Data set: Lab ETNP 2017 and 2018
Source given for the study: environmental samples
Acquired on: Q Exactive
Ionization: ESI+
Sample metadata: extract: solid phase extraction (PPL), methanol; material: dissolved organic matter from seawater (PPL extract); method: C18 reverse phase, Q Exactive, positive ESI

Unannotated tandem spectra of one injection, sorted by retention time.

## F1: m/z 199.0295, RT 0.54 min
mz: 78.9972, 97.0077, 106.9920, 125.0026, 158.0030, 176.0135
INTENSITY: 32, 213, 308, 1000, 345, 275

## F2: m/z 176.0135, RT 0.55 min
mz: 78.9972, 97.0077, 106.9920, 125.0026, 148.0184, 158.0030, 176.0136
INTENSITY: 29, 248, 279, 1000, 37, 170, 152

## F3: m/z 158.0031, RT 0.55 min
mz: 78.9972, 97.0076, 106.9919, 125.0025
INTENSITY: 96, 470, 430, 1000

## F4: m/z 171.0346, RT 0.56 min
mz: 88.9527, 97.0077, 102.0220, 107.0009, 112.0062, 120.0235, 120.0323, 124.9737, 130.0080, 130.0167, 138.0430, 148.0179, 148.0271, 166.0377
INTENSITY: 114, 391, 206, 125, 45, 179, 295, 44, 149, 1000, 182, 330, 533, 131

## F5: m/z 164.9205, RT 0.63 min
mz: 82.0139, 82.9450, 83.0145, 100.0244, 101.0252, 118.0349, 119.0360, 124.0417, 142.0354, 142.0525, 164.9207
INTENSITY: 9, 5, 17, 113, 269, 48, 124, 14, 16, 6, 1000

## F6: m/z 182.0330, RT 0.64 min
mz: 80.9481, 82.9451, 99.9798, 117.9906, 136.0012, 141.0065, 159.0172
INTENSITY: 23, 25, 46, 815, 1000, 81, 101

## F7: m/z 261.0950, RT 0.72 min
mz: 80.9481, 82.9451, 84.9600, 135.0022, 157.0469, 171.0619, 172.9414, 190.9522, 196.9683, 201.9614, 214.9042, 214.9794, 232.9146, 261.0928
INTENSITY: 151, 228, 51, 23, 25, 44, 28, 38, 28, 20, 99, 53, 61, 1000

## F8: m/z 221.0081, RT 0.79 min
mz: 82.0140, 100.0244, 118.0350, 137.0600, 161.0964, 165.0546, 174.9378, 179.1069, 179.9813, 192.9488, 197.9919, 202.9972, 216.0023, 221.0065
INTENSITY: 63, 417, 193, 42, 80, 62, 29, 40, 682, 60, 1000, 56, 35, 30

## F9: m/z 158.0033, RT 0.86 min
mz: 78.9972, 84.9599, 97.0077, 98.0602, 106.9921, 116.0707, 125.0027, 158.0029
INTENSITY: 56, 47, 422, 40, 355, 21, 1000, 20

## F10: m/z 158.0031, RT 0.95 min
mz: 78.9972, 97.0077, 106.9920, 112.0758, 125.0026, 140.0705, 158.0031
INTENSITY: 60, 420, 347, 24, 1000, 21, 21

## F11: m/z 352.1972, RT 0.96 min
mz: 83.0494, 85.0286, 86.0966, 88.0759, 99.0440, 101.0599, 112.0755, 132.1019, 174.1126, 188.1284, 216.0986, 334.1021, 334.1852, 352.1943
INTENSITY: 129, 148, 117, 149, 159, 123, 128, 127, 721, 114, 112, 156, 147, 1000

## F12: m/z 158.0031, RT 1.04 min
mz: 78.9972, 97.0077, 106.9921, 112.0758, 125.0027
INTENSITY: 54, 415, 337, 24, 1000

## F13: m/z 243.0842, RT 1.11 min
mz: 109.0649, 116.0709, 117.0705, 121.0651, 124.0759, 140.0706, 146.0966, 151.0392, 197.0937, 198.0775, 199.1234, 201.1247, 225.1250, 243.0839
INTENSITY: 20, 30, 21, 19, 27, 37, 31, 19, 29, 23, 25, 26, 36, 1000

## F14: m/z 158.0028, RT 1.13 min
mz: 78.9972, 97.0077, 106.9920, 125.0026
INTENSITY: 55, 411, 351, 1000

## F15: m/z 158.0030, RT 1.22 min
mz: 78.9972, 97.0077, 106.9920, 125.0026, 148.0186, 158.0031
INTENSITY: 57, 416, 344, 1000, 21, 23

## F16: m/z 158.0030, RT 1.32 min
mz: 78.9972, 97.0077, 98.0602, 106.9921, 125.0027
INTENSITY: 55, 421, 25, 343, 1000

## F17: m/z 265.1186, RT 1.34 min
mz: 81.0451, 122.0714, 177.1027, 203.1184, 204.1018, 205.0982, 209.1180, 219.1144, 221.0916, 221.1287, 229.0974, 247.0730, 247.1081, 265.1204
INTENSITY: 17, 27, 16, 23, 21, 17, 18, 33, 15, 20, 24, 14, 298, 1000

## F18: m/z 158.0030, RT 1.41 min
mz: 78.9973, 97.0077, 98.0602, 106.9921, 125.0027
INTENSITY: 60, 413, 31, 363, 1000

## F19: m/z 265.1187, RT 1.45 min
mz: 81.0448, 122.0711, 123.0793, 177.1031, 188.0922, 203.1181, 219.1154, 220.0973, 221.0924, 221.1292, 247.0700, 247.1086, 248.0930, 265.1212
INTENSITY: 32, 47, 26, 17, 22, 20, 34, 22, 17, 25, 18, 195, 21, 1000

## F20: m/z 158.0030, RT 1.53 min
mz: 78.9972, 97.0077, 98.0600, 106.9921, 125.0027, 158.0034
INTENSITY: 55, 410, 24, 360, 1000, 23

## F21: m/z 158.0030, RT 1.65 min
mz: 78.9973, 97.0077, 98.0602, 106.9921, 125.0027, 126.0439, 158.0033
INTENSITY: 61, 420, 49, 357, 1000, 36, 22

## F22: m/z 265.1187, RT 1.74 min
mz: 122.0717, 123.0801, 174.0792, 175.0871, 188.0938, 203.1185, 219.1154, 221.1280, 229.0983, 247.0729, 247.1084, 247.1443, 248.0919, 265.1203
INTENSITY: 23, 16, 21, 15, 16, 25, 40, 30, 30, 15, 243, 23, 20, 1000

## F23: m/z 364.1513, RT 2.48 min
mz: 112.0757, 138.0550, 152.1074, 266.1755, 283.0811, 303.1341, 311.0760, 311.1129, 318.1418, 323.1241, 329.1183, 346.0950, 346.1372, 347.1248
INTENSITY: 39, 34, 32, 1000, 34, 26, 25, 26, 29, 26, 25, 24, 122, 52

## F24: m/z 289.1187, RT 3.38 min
mz: 182.0841, 197.1083, 210.0790, 225.1033, 243.1122, 245.1288, 257.0552, 271.1083, 271.1402, 289.1220
INTENSITY: 16, 31, 24, 20, 19, 116, 11, 539, 18, 1000

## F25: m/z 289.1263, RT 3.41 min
mz: 182.0840, 197.1099, 200.9738, 210.0779, 225.1027, 243.1127, 243.1402, 245.1294, 257.0561, 257.0891, 271.0747, 271.1082, 271.1426, 289.1230
INTENSITY: 8, 13, 14, 13, 9, 11, 10, 74, 42, 13, 22, 347, 28, 1000

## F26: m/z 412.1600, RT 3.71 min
mz: 285.1127, 303.1230, 313.1075, 313.1440, 331.1180, 348.1481, 349.1292, 359.1119, 359.1516, 376.1436, 377.1215, 377.1697, 394.1526, 395.1323
INTENSITY: 341, 321, 378, 287, 614, 291, 579, 541, 389, 371, 1000, 404, 550, 919

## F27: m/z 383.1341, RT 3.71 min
mz: 227.1075, 229.1220, 231.1018, 255.1019, 259.0972, 273.1129, 291.1234, 301.1076, 319.1188, 337.1308, 347.1140, 347.1519, 365.1241, 383.1314
INTENSITY: 356, 391, 353, 356, 391, 579, 394, 699, 883, 466, 706, 362, 1000, 958

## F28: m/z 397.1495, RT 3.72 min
mz: 227.1068, 259.0962, 269.1179, 273.1131, 287.0926, 287.1287, 315.1236, 333.0974, 333.1347, 343.1184, 361.1295, 379.1035, 379.1471, 397.1529
INTENSITY: 467, 439, 488, 484, 511, 539, 835, 533, 863, 502, 835, 475, 1000, 860

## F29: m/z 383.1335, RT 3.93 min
mz: 203.1065, 215.1073, 227.1068, 231.1018, 259.0974, 273.1127, 301.1072, 301.1436, 319.1184, 337.1301, 347.1138, 347.1499, 365.1225, 383.1292
INTENSITY: 373, 390, 406, 481, 455, 581, 746, 373, 985, 564, 702, 383, 988, 1000

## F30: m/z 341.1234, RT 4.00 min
mz: 89.0599, 103.0755, 161.0965, 189.0913, 203.1071, 217.0862, 231.1016, 249.1117, 259.0966, 277.1079, 295.1190, 305.1031, 323.1137, 341.1206
INTENSITY: 504, 476, 398, 580, 498, 531, 645, 499, 639, 1000, 502, 710, 742, 737

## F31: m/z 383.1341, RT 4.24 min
mz: 229.1225, 245.1174, 259.0961, 273.1128, 291.1234, 301.1074, 301.1438, 319.1184, 319.1550, 337.1292, 347.1130, 347.1500, 365.1197, 365.1695
INTENSITY: 468, 466, 475, 681, 453, 785, 552, 1000, 471, 591, 800, 604, 902, 494

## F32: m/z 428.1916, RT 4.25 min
mz: 319.1181, 329.1019, 329.1393, 347.1125, 347.1496, 357.1339, 365.1232, 375.1063, 375.1452, 393.1171, 393.1559, 411.1287, 411.1765, 428.1977
INTENSITY: 441, 448, 698, 686, 744, 491, 625, 517, 809, 872, 1000, 477, 431, 623

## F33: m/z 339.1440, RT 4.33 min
mz: 145.1014, 173.0961, 187.1119, 189.0917, 215.1069, 229.1224, 247.0964, 257.1180, 275.0923, 275.1286, 293.1407, 303.1237, 321.1366, 339.1468
INTENSITY: 368, 366, 409, 374, 450, 519, 392, 590, 393, 712, 392, 667, 791, 1000

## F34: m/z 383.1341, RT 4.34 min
mz: 215.1068, 231.1017, 259.0966, 273.1129, 291.1240, 301.1077, 301.1440, 319.1184, 319.1550, 337.1289, 347.1129, 347.1498, 365.1199, 365.1683
INTENSITY: 555, 549, 539, 794, 518, 843, 714, 952, 657, 716, 824, 658, 1000, 584

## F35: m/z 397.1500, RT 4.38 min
mz: 227.1071, 241.1234, 245.1169, 269.1175, 273.1127, 287.1288, 297.1126, 315.1234, 333.1342, 343.1184, 351.1452, 361.1293, 379.1395, 397.1473
INTENSITY: 405, 387, 420, 478, 473, 728, 390, 920, 889, 401, 509, 932, 1000, 875

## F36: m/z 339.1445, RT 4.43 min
mz: 173.0963, 187.1120, 215.1071, 229.1225, 233.1173, 247.1330, 257.1171, 275.1285, 293.1393, 303.1236, 321.0973, 321.1364, 322.1311, 339.1464
INTENSITY: 383, 401, 541, 519, 345, 341, 513, 775, 511, 579, 383, 852, 321, 1000

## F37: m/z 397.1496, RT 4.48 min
mz: 199.1122, 245.1171, 255.1020, 269.1179, 271.1331, 273.1126, 287.1283, 315.1227, 333.1342, 343.1181, 351.1456, 361.1292, 379.1380, 397.1467
INTENSITY: 458, 468, 443, 518, 471, 577, 780, 951, 1000, 453, 460, 882, 886, 991

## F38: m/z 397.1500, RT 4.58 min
mz: 227.1077, 241.1228, 269.1179, 273.1129, 287.1284, 305.1392, 315.1232, 315.1595, 333.1342, 343.1178, 351.1447, 361.1291, 379.1387, 380.1359
INTENSITY: 520, 435, 552, 668, 877, 567, 765, 445, 1000, 530, 600, 912, 1000, 455

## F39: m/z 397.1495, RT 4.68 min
mz: 227.1075, 231.1014, 245.1172, 255.1024, 269.1179, 273.1125, 287.1283, 315.1232, 315.1595, 333.1340, 351.1445, 361.1276, 379.1378, 397.1450
INTENSITY: 524, 435, 493, 450, 584, 529, 795, 885, 454, 1000, 743, 593, 923, 918

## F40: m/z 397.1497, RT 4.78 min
mz: 215.1068, 231.1026, 241.1232, 269.1180, 273.1129, 287.1283, 305.1390, 315.1235, 315.1594, 333.1342, 351.1459, 361.1267, 379.1363, 397.1461
INTENSITY: 435, 422, 467, 459, 567, 642, 425, 677, 462, 945, 506, 786, 769, 1000

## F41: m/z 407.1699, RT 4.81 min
mz: 269.1181, 283.1334, 297.1125, 297.1490, 315.1237, 325.1443, 343.1177, 343.1550, 361.1283, 361.1646, 371.1498, 389.1231, 389.1642, 407.1740
INTENSITY: 160, 189, 147, 228, 152, 228, 243, 319, 167, 210, 240, 263, 371, 1000

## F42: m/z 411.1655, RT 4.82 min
mz: 215.1073, 245.1176, 259.1342, 283.1333, 287.1287, 301.1438, 329.1390, 333.1347, 347.1498, 357.1337, 365.1616, 375.1446, 393.1589, 411.1681
INTENSITY: 348, 350, 378, 441, 357, 529, 713, 350, 688, 436, 372, 661, 848, 1000

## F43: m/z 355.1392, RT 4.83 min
mz: 189.0912, 203.1069, 217.1228, 227.1071, 231.1017, 245.1175, 263.1282, 273.1126, 273.1486, 291.1229, 309.1331, 319.1178, 319.1545, 337.1285
INTENSITY: 451, 482, 417, 386, 483, 685, 459, 636, 403, 1000, 536, 798, 443, 974

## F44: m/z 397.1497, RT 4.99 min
mz: 227.1080, 229.1227, 241.1228, 245.1170, 273.1127, 287.1284, 305.1387, 315.1231, 315.1593, 333.1340, 351.1432, 361.1252, 361.1665, 379.1351
INTENSITY: 411, 441, 454, 419, 467, 658, 435, 639, 457, 1000, 489, 568, 427, 846

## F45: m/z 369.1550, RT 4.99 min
mz: 217.1228, 231.1018, 231.1380, 241.1228, 245.1178, 259.1333, 277.1443, 287.1283, 291.1236, 305.1389, 315.1234, 323.1505, 333.1339, 351.1446
INTENSITY: 373, 349, 379, 359, 517, 697, 344, 820, 388, 828, 367, 383, 781, 1000

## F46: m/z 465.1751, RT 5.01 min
mz: 95.0493, 109.0649, 123.0807, 157.1016, 227.1070, 323.1273, 355.1527, 383.1475, 387.1453, 401.1612, 419.1723, 429.1479, 447.1690, 465.1796
INTENSITY: 154, 160, 132, 132, 141, 140, 210, 213, 132, 221, 152, 207, 369, 1000

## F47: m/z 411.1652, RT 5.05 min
mz: 241.1226, 259.1327, 269.1174, 283.1331, 287.1282, 301.1440, 329.1384, 333.1341, 347.1497, 357.1339, 365.1624, 375.1440, 393.1566, 411.1683
INTENSITY: 298, 299, 370, 348, 308, 436, 652, 301, 667, 352, 274, 546, 563, 1000

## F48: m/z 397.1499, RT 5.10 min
mz: 245.1176, 273.1127, 287.1284, 291.1234, 315.1237, 315.1594, 319.1183, 333.1339, 333.1703, 343.1550, 351.1448, 361.1281, 361.1657, 379.1394
INTENSITY: 290, 319, 385, 293, 407, 372, 308, 548, 336, 280, 441, 412, 363, 1000

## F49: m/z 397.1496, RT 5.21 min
mz: 229.1232, 243.1383, 245.1171, 259.1333, 273.1128, 287.1284, 315.1224, 315.1590, 333.1336, 333.1707, 351.1419, 361.1278, 361.1659, 379.1356
INTENSITY: 553, 555, 574, 534, 589, 653, 671, 646, 1000, 513, 615, 662, 620, 962

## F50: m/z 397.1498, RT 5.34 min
mz: 227.1071, 245.1175, 273.1130, 287.1285, 315.1234, 315.1595, 333.1334, 333.1705, 343.1547, 351.1428, 361.1279, 361.1653, 379.1373, 379.1778
INTENSITY: 412, 430, 469, 480, 447, 572, 1000, 477, 452, 488, 553, 649, 811, 583

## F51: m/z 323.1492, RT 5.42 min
mz: 159.1172, 171.1172, 189.0911, 199.1116, 217.1227, 220.1278, 231.1381, 241.1227, 245.1173, 259.1334, 277.1444, 287.1283, 305.1395, 323.1523
INTENSITY: 243, 251, 245, 237, 371, 260, 392, 306, 256, 625, 468, 433, 693, 1000

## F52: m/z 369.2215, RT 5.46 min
mz: 113.0598, 141.0851, 164.0822, 217.1223, 241.1229, 245.1171, 259.1333, 287.1284, 291.1232, 305.1386, 323.1468, 333.1335, 351.1426, 369.2215
INTENSITY: 1000, 806, 85, 68, 54, 82, 75, 97, 57, 122, 60, 95, 124, 848

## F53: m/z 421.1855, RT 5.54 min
mz: 241.1229, 269.1533, 297.1489, 311.1642, 339.1593, 357.1328, 357.1706, 367.1552, 375.1390, 375.1862, 385.1665, 403.1283, 403.1826, 421.1900
INTENSITY: 173, 168, 200, 169, 243, 209, 338, 181, 236, 197, 307, 373, 432, 1000

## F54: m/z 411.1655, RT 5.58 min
mz: 173.0963, 199.1121, 241.1233, 287.1285, 301.1436, 329.1385, 329.1760, 333.1339, 347.1491, 365.1607, 375.1403, 376.1430, 393.1528, 411.1617
INTENSITY: 393, 408, 536, 552, 456, 653, 484, 490, 687, 478, 652, 394, 817, 1000

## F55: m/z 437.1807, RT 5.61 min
mz: 109.0649, 267.1385, 285.1491, 309.1491, 313.1440, 327.1599, 341.1382, 345.1708, 355.1532, 359.1506, 373.1664, 383.1477, 401.1568, 419.1743
INTENSITY: 402, 432, 463, 436, 545, 456, 399, 399, 751, 413, 892, 415, 869, 1000

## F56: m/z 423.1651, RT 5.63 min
mz: 189.0906, 253.1233, 299.1275, 313.1436, 331.1543, 341.1393, 341.1709, 345.1327, 359.1487, 377.1570, 387.1382, 387.1887, 405.1499, 423.1618
INTENSITY: 167, 184, 199, 248, 188, 254, 190, 165, 324, 170, 285, 205, 429, 1000

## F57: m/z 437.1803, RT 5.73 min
mz: 107.0856, 267.1390, 295.1330, 313.1437, 327.1597, 331.1543, 345.1706, 355.1543, 359.1493, 373.1646, 391.1781, 401.1570, 419.1696, 437.1868
INTENSITY: 171, 185, 233, 231, 234, 169, 160, 322, 176, 417, 172, 380, 428, 1000

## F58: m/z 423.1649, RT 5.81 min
mz: 229.1220, 257.1165, 313.1438, 331.1540, 341.1385, 341.1754, 359.1487, 359.1845, 377.1562, 387.1376, 387.1884, 405.1473, 405.1938, 423.1602
INTENSITY: 200, 197, 196, 210, 237, 200, 315, 250, 223, 267, 211, 403, 223, 1000

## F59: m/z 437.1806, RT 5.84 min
mz: 107.0856, 109.0653, 117.0549, 123.0807, 189.0911, 285.1489, 295.1334, 313.1432, 327.1592, 355.1540, 373.1648, 401.1526, 419.1689, 437.1857
INTENSITY: 180, 210, 204, 193, 182, 189, 188, 209, 207, 281, 371, 245, 535, 1000

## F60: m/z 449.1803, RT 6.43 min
mz: 109.0648, 119.0855, 121.1013, 123.0804, 173.0967, 283.1328, 367.1910, 385.1624, 387.1786, 413.1572, 413.1973, 431.1612, 431.2225, 449.1778
INTENSITY: 65, 66, 67, 69, 99, 70, 78, 122, 77, 73, 79, 197, 90, 1000

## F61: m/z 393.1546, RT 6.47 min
mz: 171.1171, 241.1227, 255.1386, 301.1437, 311.1642, 315.1593, 329.1385, 329.1755, 347.1487, 347.1860, 357.1705, 375.1426, 375.1814, 393.1522
INTENSITY: 170, 156, 177, 148, 267, 146, 160, 252, 166, 164, 264, 229, 332, 1000

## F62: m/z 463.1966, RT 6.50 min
mz: 93.0701, 109.0650, 119.0858, 121.1015, 133.1013, 187.1113, 353.1758, 381.1710, 399.1769, 399.2202, 409.1633, 427.1759, 445.1823, 463.2011
INTENSITY: 127, 112, 123, 123, 156, 114, 170, 160, 208, 112, 128, 147, 275, 1000

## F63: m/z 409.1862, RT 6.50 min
mz: 119.0855, 159.1165, 243.1385, 257.1544, 285.1488, 299.1648, 313.1440, 327.1594, 331.1550, 345.1704, 363.1829, 373.1649, 374.1658, 391.1764
INTENSITY: 356, 318, 332, 413, 489, 510, 343, 744, 420, 757, 348, 716, 340, 1000

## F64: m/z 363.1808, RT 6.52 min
mz: 157.1012, 173.0965, 257.1539, 271.1692, 281.1539, 285.1487, 299.1282, 299.1645, 317.1385, 317.1754, 327.1598, 345.1329, 345.1703, 363.1830
INTENSITY: 153, 149, 218, 194, 183, 156, 168, 362, 153, 316, 292, 180, 495, 1000

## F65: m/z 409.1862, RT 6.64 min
mz: 109.0650, 119.0857, 157.1017, 285.1487, 299.1640, 317.1760, 327.1600, 331.1557, 345.1701, 363.1822, 373.1649, 391.1751, 392.1774, 409.1911
INTENSITY: 266, 267, 276, 354, 316, 274, 416, 321, 517, 336, 540, 697, 378, 1000

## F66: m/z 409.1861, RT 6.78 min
mz: 99.0443, 119.0859, 173.0969, 213.1285, 257.1538, 285.1496, 299.1646, 327.1591, 331.1541, 345.1708, 363.1793, 373.1645, 391.1743, 409.1891
INTENSITY: 398, 355, 311, 304, 312, 363, 396, 418, 334, 606, 302, 602, 621, 1000

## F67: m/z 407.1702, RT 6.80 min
mz: 107.0857, 171.1170, 269.1542, 297.1497, 325.1479, 325.1802, 343.1564, 343.1876, 361.1635, 371.1461, 371.1880, 389.1535, 389.2034, 407.1679
INTENSITY: 116, 113, 120, 107, 121, 113, 129, 135, 110, 117, 175, 198, 217, 1000

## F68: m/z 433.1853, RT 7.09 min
mz: 83.0493, 107.0856, 157.1009, 171.1165, 197.1326, 199.1115, 323.1645, 369.1676, 369.2066, 387.1784, 397.2063, 415.1653, 415.2223, 433.1832
INTENSITY: 65, 81, 63, 62, 63, 63, 63, 122, 95, 94, 100, 168, 131, 1000

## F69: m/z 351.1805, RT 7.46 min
mz: 95.0855, 107.0855, 157.1015, 159.1170, 171.1170, 245.1538, 259.1698, 269.1544, 273.1489, 287.1650, 305.1751, 315.1592, 333.1698, 351.1782
INTENSITY: 210, 224, 206, 201, 202, 202, 212, 199, 217, 544, 349, 336, 534, 1000

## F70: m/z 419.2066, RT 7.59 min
mz: 121.1017, 123.0807, 133.1012, 135.0807, 145.1018, 157.1016, 185.1332, 233.1297, 337.1802, 355.1526, 355.1912, 373.2031, 383.1845, 401.1976
INTENSITY: 474, 402, 408, 494, 422, 387, 397, 844, 516, 388, 722, 433, 723, 1000

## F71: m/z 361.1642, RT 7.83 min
mz: 95.0856, 107.0857, 115.0755, 149.0965, 255.1375, 269.1544, 297.1487, 297.1850, 315.1592, 315.1959, 325.1802, 343.1565, 343.1885, 361.1628
INTENSITY: 76, 82, 75, 78, 113, 116, 107, 141, 128, 96, 94, 164, 170, 1000

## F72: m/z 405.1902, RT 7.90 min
mz: 95.0855, 107.0855, 119.0859, 133.1010, 171.1173, 214.1199, 219.1508, 341.1749, 345.1718, 369.1687, 369.2063, 387.1736, 387.2177, 405.1885
INTENSITY: 155, 138, 119, 118, 123, 283, 170, 132, 130, 131, 124, 217, 182, 1000

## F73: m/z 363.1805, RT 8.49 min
mz: 95.0856, 109.1012, 121.1012, 157.1016, 173.0966, 257.1542, 271.1699, 299.1647, 299.2009, 317.1758, 327.1590, 345.1699, 345.2073, 363.1782
INTENSITY: 169, 162, 217, 218, 164, 237, 187, 313, 173, 271, 253, 383, 251, 1000

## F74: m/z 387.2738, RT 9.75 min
mz: 81.0702, 93.0700, 95.0857, 107.0856, 113.0962, 121.1014, 139.1118, 147.1170, 165.1276, 277.2167, 295.2275, 351.2541, 369.2650, 387.2720
INTENSITY: 246, 190, 340, 155, 191, 191, 140, 180, 300, 747, 419, 143, 268, 1000

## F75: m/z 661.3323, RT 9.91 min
mz: 104.1070, 323.0855, 367.1153, 391.1476, 409.1586, 475.3051, 519.3312, 541.3215, 563.3566, 581.3672, 643.3241, 661.3332
INTENSITY: 14, 19, 18, 96, 26, 17, 114, 17, 23, 667, 117, 1000

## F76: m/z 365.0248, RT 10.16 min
mz: 101.0234, 123.0806, 137.0963, 138.1039, 150.1040, 177.0911, 191.1070, 192.1146, 205.0862, 219.1021, 220.1098, 223.0969, 238.1203
INTENSITY: 37, 37, 29, 31, 23, 140, 24, 140, 600, 29, 741, 103, 1000

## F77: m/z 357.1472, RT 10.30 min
mz: 81.0702, 83.0858, 95.0854, 105.0336, 109.1010, 119.0857, 121.1012, 133.1013, 135.1168, 296.2952, 321.2601, 339.1952, 339.2334, 357.1476
INTENSITY: 13, 8, 17, 22, 18, 10, 11, 11, 9, 352, 12, 11, 12, 1000

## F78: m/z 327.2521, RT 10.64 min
mz: 81.0701, 85.1013, 93.0700, 95.0491, 95.0855, 107.0855, 109.1013, 113.0961, 151.1119, 165.1276, 277.2165, 295.2271, 309.2445, 327.2510
INTENSITY: 14, 14, 14, 12, 15, 11, 17, 16, 18, 30, 133, 254, 14, 1000

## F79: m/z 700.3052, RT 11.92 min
mz: 89.0596, 247.1300, 302.2458, 304.2616, 311.2957, 312.2998, 314.2192, 320.2567, 348.2509, 371.1630, 476.1648, 572.3900, 644.2727, 700.3057
INTENSITY: 36, 67, 679, 95, 42, 61, 36, 1000, 76, 79, 164, 226, 40, 296

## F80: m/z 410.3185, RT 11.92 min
mz: 109.1007, 118.0590, 227.1070, 243.9666, 255.0070, 283.1693, 298.1923, 339.2325, 354.2562, 395.2950, 410.3185
INTENSITY: 30, 30, 104, 29, 33, 254, 72, 1000, 388, 663, 635

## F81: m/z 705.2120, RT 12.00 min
mz: 91.0575, 223.0639, 285.0091, 299.0605, 300.0619, 301.0597, 355.0706, 356.0709, 357.0687, 358.0691, 360.0287, 361.0265, 362.0270, 432.0880
INTENSITY: 1000, 241, 236, 277, 292, 299, 230, 411, 400, 350, 274, 366, 247, 216

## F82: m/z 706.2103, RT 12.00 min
mz: 91.0575, 93.0542, 223.0642, 285.0082, 287.0081, 299.0590, 301.0585, 356.0699, 357.0686, 358.0692, 359.0663, 361.0258, 362.0276, 363.0266
INTENSITY: 1000, 182, 227, 190, 300, 208, 430, 184, 561, 261, 229, 383, 200, 189

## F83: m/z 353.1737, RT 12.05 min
mz: 87.9774, 90.9768, 121.0325, 142.9387, 154.0865, 260.8616, 312.3253, 324.8734, 353.1734
INTENSITY: 68, 83, 52, 816, 69, 54, 65, 59, 1000

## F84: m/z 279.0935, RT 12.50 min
mz: 87.9771, 149.0235, 183.1353, 219.0574, 256.9932, 279.0937
INTENSITY: 11, 161, 8, 287, 7, 1000

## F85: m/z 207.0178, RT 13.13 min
mz: 102.9562, 115.9642, 116.9721, 133.9748, 156.9909, 165.1138, 165.9911, 184.0017
INTENSITY: 22, 1000, 92, 519, 110, 21, 78, 170

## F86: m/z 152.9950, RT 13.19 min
mz: 88.0044, 88.9526, 89.0021, 97.0097, 98.0074, 98.0174, 100.0144, 101.0115, 111.9685, 112.0181, 117.9597, 129.9791, 135.9703, 140.9756
INTENSITY: 192, 241, 1000, 100, 693, 126, 288, 122, 553, 302, 251, 377, 172, 102

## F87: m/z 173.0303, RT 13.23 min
mz: 90.9034, 97.0078, 99.0034, 122.0194, 131.9299, 132.0037, 145.0354, 149.9407, 150.0144, 167.9514, 173.0304
INTENSITY: 63, 29, 129, 610, 30, 132, 26, 170, 1000, 23, 51

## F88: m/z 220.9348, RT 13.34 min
mz: 90.9768, 125.0600, 133.1014, 137.0601, 147.1169, 151.1124, 161.0963, 165.0550, 174.9857, 175.1123, 179.1070, 193.1222, 203.1062
INTENSITY: 1000, 20, 39, 76, 22, 26, 208, 193, 28, 90, 151, 52, 60

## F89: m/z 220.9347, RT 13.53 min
mz: 90.9768, 105.0695, 119.0854, 133.1014, 137.0599, 147.1166, 161.0963, 161.1328, 165.0549, 174.9845, 175.1121, 179.1068, 193.1221, 203.1065
INTENSITY: 1000, 26, 29, 36, 131, 35, 322, 26, 268, 25, 121, 165, 73, 84

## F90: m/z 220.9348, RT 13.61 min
mz: 90.9768, 119.0855, 133.1012, 137.0601, 147.1166, 151.1115, 161.0965, 161.1319, 165.0548, 175.1121, 175.1484, 179.1068, 193.1225, 203.1060
INTENSITY: 1000, 24, 45, 129, 36, 31, 258, 27, 294, 113, 31, 171, 64, 75
